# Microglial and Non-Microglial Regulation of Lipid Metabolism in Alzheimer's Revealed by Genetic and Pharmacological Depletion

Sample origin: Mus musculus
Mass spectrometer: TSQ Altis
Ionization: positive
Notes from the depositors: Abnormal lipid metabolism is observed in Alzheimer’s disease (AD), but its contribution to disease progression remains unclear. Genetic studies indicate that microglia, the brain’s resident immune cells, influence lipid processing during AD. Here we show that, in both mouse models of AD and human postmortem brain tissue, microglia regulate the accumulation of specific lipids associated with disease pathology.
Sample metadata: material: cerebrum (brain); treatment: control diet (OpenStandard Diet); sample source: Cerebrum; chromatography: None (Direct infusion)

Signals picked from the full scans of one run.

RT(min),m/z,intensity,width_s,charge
0.06,250.1,6.1e5,5,-
0.06,253.0,5.9e5,5,1
0.06,209.0,4.3e5,7,-
0.06,430.2,3.2e5,5,-
0.06,520.0,2.5e5,5,-
0.06,439.2,2.1e5,8,-
0.06,290.8,1.3e5,3,-
0.06,362.9,9.4e4,6,-
0.06,208.0,6.6e4,5,-
0.08,431.7,1.8e6,6,1
0.08,397.7,1.3e6,4,-
0.08,417.2,9.7e5,4,1
0.08,223.0,9.7e5,4,1
0.08,259.0,8.8e5,5,1
0.08,367.2,8.5e5,7,1
0.08,397.0,8.3e5,5,-
0.08,258.0,8.0e5,4,-
0.08,447.0,8.0e5,5,-
0.08,449.7,7.2e5,4,-
0.08,399.2,6.8e5,4,-
0.08,430.9,6.6e5,4,-
0.08,527.8,6.6e5,5,-
0.08,433.3,6.5e5,8,-
0.08,403.1,6.3e5,4,-
0.08,527.1,6.2e5,5,-
0.08,455.0,6.1e5,8,-
0.08,405.0,5.7e5,4,-
0.08,454.4,5.6e5,7,-
0.08,526.3,4.7e5,5,-
0.08,434.8,4.7e5,6,-
0.08,419.5,4.5e5,5,-
0.08,421.7,4.5e5,5,-
0.08,457.1,4.3e5,7,-
0.08,420.0,4.0e5,5,-
0.08,451.3,3.9e5,5,-
0.08,401.0,3.6e5,4,-
0.08,529.2,3.4e5,5,-
0.08,469.1,3.3e5,7,-
0.08,452.2,2.9e5,4,-
0.08,501.7,2.8e5,9,-
0.08,443.2,2.8e5,5,-
0.08,514.8,2.5e5,7,-
0.08,411.2,2.4e5,4,-
0.08,505.2,1.7e5,5,-
0.08,292.3,3.3e4,14,-
0.09,415.1,1.2e6,3,1
0.09,343.1,1.1e6,4,1
0.09,153.0,9.9e5,5,-
0.09,473.2,7.4e5,7,1
0.09,414.4,5.9e5,6,-
0.09,413.7,2.6e5,4,-
0.09,517.8,2.5e5,6,-
0.09,342.2,2.2e5,4,-
0.09,554.0,1.7e5,5,1
0.11,166.9,2.5e6,4,1
0.11,422.3,1.1e6,6,-
0.11,421.2,9.9e5,5,-
0.11,496.4,9.7e5,5,-
0.11,565.4,7.4e5,7,1
0.11,317.0,6.1e5,4,1
0.11,316.0,4.5e5,5,-
0.11,542.8,1.8e5,7,-
0.11,196.0,1.1e5,4,-
0.11,166.1,1.1e5,5,-
0.11,406.6,1.0e5,5,-
0.12,401.3,6.8e5,5,1
0.12,400.3,6.1e5,5,-
0.12,297.1,6.0e5,4,-
0.12,507.3,4.5e5,6,-
0.12,151.0,4.4e5,11,-
0.12,150.1,4.0e5,12,-
0.12,360.0,3.9e5,4,-
0.12,509.2,2.5e5,5,-
0.12,361.1,2.4e5,4,-
0.12,297.9,2.1e5,4,-
0.12,524.2,1.6e5,5,-
0.12,528.2,9.1e4,5,-
0.14,593.6,2.8e5,6,-
0.14,289.1,2.3e5,4,-
0.14,216.1,1.7e5,4,-
0.14,312.2,1.3e5,14,-
0.14,534.2,7.3e4,4,-
0.15,228.1,3.8e5,4,-
0.15,254.1,9.9e4,5,-
0.15,422.1,2.6e4,15,-
0.17,182.1,1.1e7,5,1
0.17,384.1,2.4e6,4,-
0.17,544.3,4.9e5,7,-
0.17,386.2,4.5e5,4,-
0.17,506.2,3.0e5,3,-
0.17,200.1,2.7e5,5,-
0.17,198.1,1.7e5,4,-
0.17,180.0,1.3e5,4,-
0.17,358.1,8.8e4,5,-
0.17,552.9,3.9e4,4,-
0.18,230.2,1.3e6,4,-
0.18,434.2,3.0e5,7,-
0.18,186.1,1.9e5,5,-
0.18,512.1,1.4e5,10,-
0.18,202.1,9.8e4,5,-
0.18,248.1,9.2e4,5,-
0.18,436.1,8.3e4,5,-
0.18,278.1,6.0e4,4,-
0.20,274.2,3.6e6,5,1
0.20,214.2,1.9e6,5,-
0.20,174.1,9.4e5,4,-
0.20,302.2,8.1e5,5,-
0.20,246.2,4.7e5,4,-
0.20,242.2,3.9e5,6,-
0.20,218.1,2.8e5,4,-
0.20,330.2,2.0e5,5,-
0.20,188.0,1.1e5,4,-
0.20,232.1,7.9e4,4,-
0.20,334.0,5.0e4,5,-
0.20,590.7,3.8e4,7,-
0.20,492.1,2.9e4,5,-
0.21,213.1,3.9e5,5,-
0.21,407.2,2.0e5,4,1
0.23,374.4,2.1e4,9,-
0.23,596.0,1.6e4,4,-
0.24,204.1,1.4e4,7,-
0.26,546.2,2.2e5,5,-
0.27,384.2,4.5e5,5,-
0.27,343.1,3.6e5,4,-
0.27,431.2,2.8e5,5,-
0.27,193.0,2.7e5,4,-
0.27,471.3,2.2e5,4,-
0.27,432.1,1.4e5,4,-
0.27,559.2,5.5e4,6,-
0.27,292.0,5.2e4,6,-
0.27,554.9,3.4e4,5,-
0.27,594.6,3.3e4,14,-
0.27,599.5,2.7e4,7,-
0.27,494.0,2.4e4,5,-
0.29,385.2,1.2e6,3,1
0.29,227.0,4.3e5,4,-
0.29,409.2,1.7e5,4,-
0.29,430.2,1.5e5,5,-
0.29,476.2,1.5e5,4,-
0.29,410.1,1.2e5,4,-
0.29,232.2,1.1e5,4,-
0.29,288.1,8.7e4,16,-
0.29,478.3,8.7e4,4,-
0.29,596.3,4.3e4,6,-
0.29,556.6,3.7e4,7,-
0.30,267.1,7.6e5,4,1
0.30,353.1,5.6e5,4,1
0.30,269.0,3.3e5,4,-
0.30,198.0,2.5e5,4,-
0.30,538.2,1.4e5,5,-
0.32,184.0,3.2e5,4,-
0.32,237.0,2.5e5,4,1
0.32,397.1,1.6e5,4,1
0.32,396.2,1.5e5,4,-
0.32,444.3,1.3e5,5,-
0.32,594.0,3.3e4,13,-
0.33,491.2,3.4e5,3,1
0.33,344.1,3.1e5,4,-
0.33,490.3,2.8e5,4,-
0.33,425.1,2.5e5,4,-
0.33,221.0,2.3e5,4,-
0.33,552.1,1.1e5,4,-
0.33,276.1,6.0e4,5,-
0.33,468.7,2.7e4,9,-
0.35,339.1,1.1e6,4,1
0.35,418.1,8.4e4,4,-
0.35,572.8,3.7e4,12,-
0.35,308.2,3.4e4,9,-
0.35,555.7,2.4e4,6,-
0.36,471.2,2.6e5,5,-
0.36,470.3,1.6e5,5,-
0.38,234.0,2.2e5,4,-
0.38,535.5,4.4e4,9,-
0.39,469.8,3.0e4,5,-
0.41,434.2,1.3e5,4,-
0.41,472.2,1.2e5,5,-
0.42,477.2,1.9e5,4,-
0.42,475.2,1.9e5,4,-
0.42,478.2,1.4e5,4,-
0.42,491.7,2.3e4,5,-
0.44,229.0,8.1e5,4,-
0.44,443.2,4.2e5,4,1
0.44,228.1,3.0e5,4,-
0.44,442.2,1.8e5,4,-
0.44,407.2,1.8e5,4,-
0.44,408.2,9.6e4,5,-
0.44,580.0,2.8e4,9,-
0.45,255.0,6.4e5,4,-
0.45,254.1,3.5e5,5,-
0.45,253.0,3.2e5,4,-
0.45,355.1,2.9e5,4,-
0.45,489.3,2.5e5,4,-
0.45,488.5,6.3e4,6,-
0.47,383.2,1.1e6,5,1
0.47,382.2,7.3e5,4,-
0.47,381.2,6.4e5,4,-
0.47,485.2,1.7e5,4,-
0.47,308.1,3.3e4,6,-
0.48,418.3,5.2e5,4,-
0.48,361.1,4.1e5,4,-
